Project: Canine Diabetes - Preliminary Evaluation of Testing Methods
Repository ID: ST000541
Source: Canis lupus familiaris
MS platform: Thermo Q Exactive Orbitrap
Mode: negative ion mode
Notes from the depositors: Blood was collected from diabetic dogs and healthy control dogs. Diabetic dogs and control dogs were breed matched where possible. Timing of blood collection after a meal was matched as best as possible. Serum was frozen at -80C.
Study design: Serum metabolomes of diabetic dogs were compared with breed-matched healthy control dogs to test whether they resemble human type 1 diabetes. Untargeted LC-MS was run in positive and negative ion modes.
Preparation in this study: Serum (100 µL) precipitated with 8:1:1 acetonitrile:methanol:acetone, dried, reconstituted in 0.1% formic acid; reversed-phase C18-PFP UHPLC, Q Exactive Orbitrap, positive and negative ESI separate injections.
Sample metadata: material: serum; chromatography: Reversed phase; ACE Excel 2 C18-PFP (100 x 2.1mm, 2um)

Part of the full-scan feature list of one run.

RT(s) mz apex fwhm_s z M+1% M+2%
787 298.156 6.5e4 26 - - -
787 736.262 4.9e4 4 1 50 40
787 85.946 4.7e4 6 - - -
787 127.942 4.3e4 6 - - -
787 680.318 4.1e4 3 - - -
787 646.290 3.5e4 5 - - -
787 103.937 3.3e4 9 - - -
787 554.302 4.8e5 5 1 32 37
787 636.261 4.2e5 5 1 37 12
787 504.303 2.2e5 3 1 27 -
787 526.293 2.1e5 3 - - -
787 196.025 9.2e4 6 - - -
787 361.163 8.0e4 4 - - -
787 712.262 5.8e4 5 - - -
787 157.012 4.3e4 7 - - -
787 422.104 3.9e4 3 - - -
787 147.947 3.6e4 9 - - -
788 700.306 5.8e4 6 1 44 -
788 622.289 5.3e4 6 - - -
788 704.248 4.4e4 4 1 73 -
788 393.101 3.9e4 3 - - -
789 347.183 7.6e4 3 - - -
790 475.307 5.9e4 3 - - -
790 116.963 5.0e4 6 - - -
791 224.093 2.6e5 4 - - -
791 295.227 2.0e5 4 - - -
791 153.868 9.1e4 25 - - -
791 155.866 6.2e4 24 - - -
792 104.954 1.3e5 24 - - -
792 614.346 4.2e5 4 1 33 7
792 99.925 2.0e5 57 - - -
792 182.900 5.8e4 25 - - -
792 91.030 3.5e4 40 - - -
793 502.294 4.9e4 3 - - -
794 277.181 2.0e5 3 1 18 -
794 119.947 8.5e4 22 - - -
794 319.228 5.9e4 3 - - -
795 452.278 3.9e5 3 1 23 -
795 526.293 2.3e5 3 1 30 -
795 146.966 8.5e4 12 - - -
795 197.963 5.4e4 22 - - -
795 328.904 5.0e4 25 - - -
796 271.228 2.2e5 3 - - -
796 145.942 1.2e5 115 - - -
796 552.330 1.0e5 5 1 31 -
796 313.238 9.8e4 3 - - -
796 258.915 5.4e4 24 - - -
796 509.124 3.5e4 21 - - -
797 189.931 1.6e5 188 - - -
797 260.916 1.3e5 24 - - -
798 297.153 3.6e5 25 - - -
798 262.911 5.2e4 23 - - -
798 246.886 4.6e4 23 - - -
798 92.928 4.4e4 23 - - -
798 898.578 3.4e4 23 1 63 -
799 174.887 9.2e4 23 - - -
799 299.919 3.7e4 24 - - -
799 658.333 3.7e4 3 - - -
800 300.067 6.7e4 3 - - -
800 271.064 5.2e4 3 - - -
800 682.333 4.8e4 3 - - -
800 686.275 4.1e4 3 - - -
802 526.294 6.3e4 3 - - -
802 321.174 3.7e4 9 - - -
803 608.318 3.6e5 4 1 28 7
803 612.261 2.8e5 4 1 37 11
803 530.302 2.5e5 4 1 25 35
803 502.294 1.9e5 3 1 25 -
803 676.306 5.9e4 4 - - -
803 598.289 4.4e4 3 - - -
803 680.248 4.3e4 5 1 51 -
803 688.261 4.1e4 5 1 34 50
803 528.273 6.4e4 3 - - -
804 311.223 1.6e5 3 1 21 -
805 160.935 3.2e5 25 - - -
805 176.884 3.5e4 22 - - -
806 184.916 3.4e5 25 - - -
806 520.265 1.5e5 3 - - -
806 552.203 1.2e5 3 - - -
806 161.935 5.1e4 25 - - -
807 615.349 3.4e4 4 - - -
808 99.925 2.0e5 6 - - -
808 478.294 1.9e5 4 1 27 -
808 658.334 1.1e5 4 1 37 -
808 662.276 9.0e4 4 1 40 -
808 580.317 6.9e4 3 1 38 -
808 252.903 3.8e4 23 - - -
809 159.939 8.1e4 25 - - -
809 184.897 4.6e4 24 - - -
809 880.607 4.0e4 24 - - -
809 309.174 1.5e5 8 1 15 -
809 526.293 1.2e5 3 - - -
809 212.911 5.3e4 22 - - -
809 174.863 4.6e4 22 - - -
809 199.851 4.5e4 10 - - -
810 118.927 4.7e5 25 - - -
810 112.999 1.3e5 19 - - -
810 256.846 8.9e4 22 - - -
810 217.854 5.7e4 21 - - -
810 616.323 5.5e4 3 - - -
810 169.834 3.7e4 22 - - -
810 167.837 3.3e4 23 - - -
811 92.025 1.5e5 18 - - -
811 295.228 1.3e5 3 - - -
812 269.131 1.3e5 48 1 22 -
812 345.132 8.9e4 3 - - -
812 598.290 7.6e4 7 1 26 29
812 670.287 4.0e4 6 - - -
812 157.012 3.4e4 13 - - -
813 688.261 1.2e5 7 1 32 50
813 680.248 9.2e4 7 1 55 -
813 196.025 8.6e4 7 - - -
813 297.243 8.1e4 3 - - -
813 557.322 5.2e4 6 - - -
813 640.254 5.1e4 5 - - -
813 686.263 4.1e4 7 1 21 -
813 125.900 3.6e4 8 - - -
813 480.304 3.4e5 5 1 33 5
813 147.927 8.2e4 42 - - -
813 610.267 6.3e4 5 1 28 -
813 171.932 5.0e4 7 - - -
813 127.942 3.7e4 9 - - -
813 148.052 3.3e4 16 - - -
814 614.346 1.2e5 4 1 38 -
815 528.310 2.4e5 4 1 32 -
815 676.307 8.1e4 7 - - -
815 634.333 5.9e4 4 - - -
815 556.316 4.4e4 5 - - -
816 295.228 2.1e5 3 1 18 -
817 116.894 7.5e4 26 - - -
818 353.200 8.3e4 7 1 22 -
818 578.219 6.8e4 3 1 34 -
818 546.281 5.8e4 3 - - -
818 137.898 3.5e4 44 - - -
819 99.925 2.2e5 9 - - -
819 246.886 4.0e4 44 - - -
819 164.927 3.7e4 10 - - -
820 231.931 2.9e5 138 - - -
820 248.960 1.0e5 49 - - -
820 242.943 5.5e4 10 - - -
820 259.036 3.7e4 3 - - -
821 319.228 2.8e5 3 - - -
821 584.357 6.5e4 3 - - -
821 256.098 4.9e4 3 - - -
821 397.226 4.4e4 8 - - -
821 436.283 4.0e4 3 - - -
822 616.362 2.4e5 4 1 40 -
822 313.238 5.4e4 4 - - -
823 528.310 1.5e5 3 1 37 -
824 556.317 3.2e5 6 1 34 37
824 706.264 8.1e4 6 1 50 -
824 714.277 6.7e4 6 1 43 47
824 624.304 5.0e4 6 - - -
824 636.282 4.2e4 4 - - -
824 103.937 3.3e4 5 - - -
825 506.320 1.2e5 5 1 29 -
825 702.321 5.2e4 6 1 36 -
826 271.228 4.1e4 3 - - -
826 313.163 3.4e4 25 - - -
827 526.351 2.4e5 5 1 29 -
827 92.083 6.0e4 11 - - -
827 222.077 4.7e4 3 - - -
828 258.915 4.5e4 53 - - -
828 319.228 3.1e5 3 1 21 -
828 457.236 3.9e4 11 - - -
828 197.963 3.8e4 39 - - -
829 688.293 4.6e4 3 - - -
829 684.349 4.2e4 3 - - -
829 299.919 3.9e4 57 - - -
829 594.340 3.3e4 5 - - -
831 608.358 1.5e5 4 1 34 -
831 107.044 8.8e4 7 - - -
831 163.062 6.4e4 37 - - -
831 328.904 5.1e4 60 - - -
831 592.362 4.6e4 4 1 32 -
831 148.052 4.3e4 8 - - -
832 462.299 4.9e4 4 - - -
833 504.309 7.9e4 3 - - -
833 313.238 5.7e4 3 - - -
833 166.040 4.5e4 3 - - -
833 167.038 3.6e4 3 - - -
833 433.103 3.4e4 3 - - -
833 433.236 3.2e4 7 - - -
834 555.349 7.4e4 6 - - -
834 297.243 6.3e4 4 - - -
834 243.196 4.2e4 4 - - -
835 387.215 2.1e5 3 - - -
835 112.999 1.2e5 80 - - -
835 498.930 1.1e5 8 - - -
835 119.947 7.0e4 41 - - -
835 116.795 4.6e4 8 - - -
835 184.897 4.1e4 57 - - -
836 146.966 7.8e4 49 - - -
836 117.060 5.4e4 7 - - -
836 232.932 4.6e4 63 - - -
837 312.172 1.6e5 28 - - -
837 466.294 1.2e5 3 1 26 -
837 362.875 6.7e4 63 - - -
837 262.911 5.6e4 61 - - -
838 552.367 2.7e5 5 1 30 -
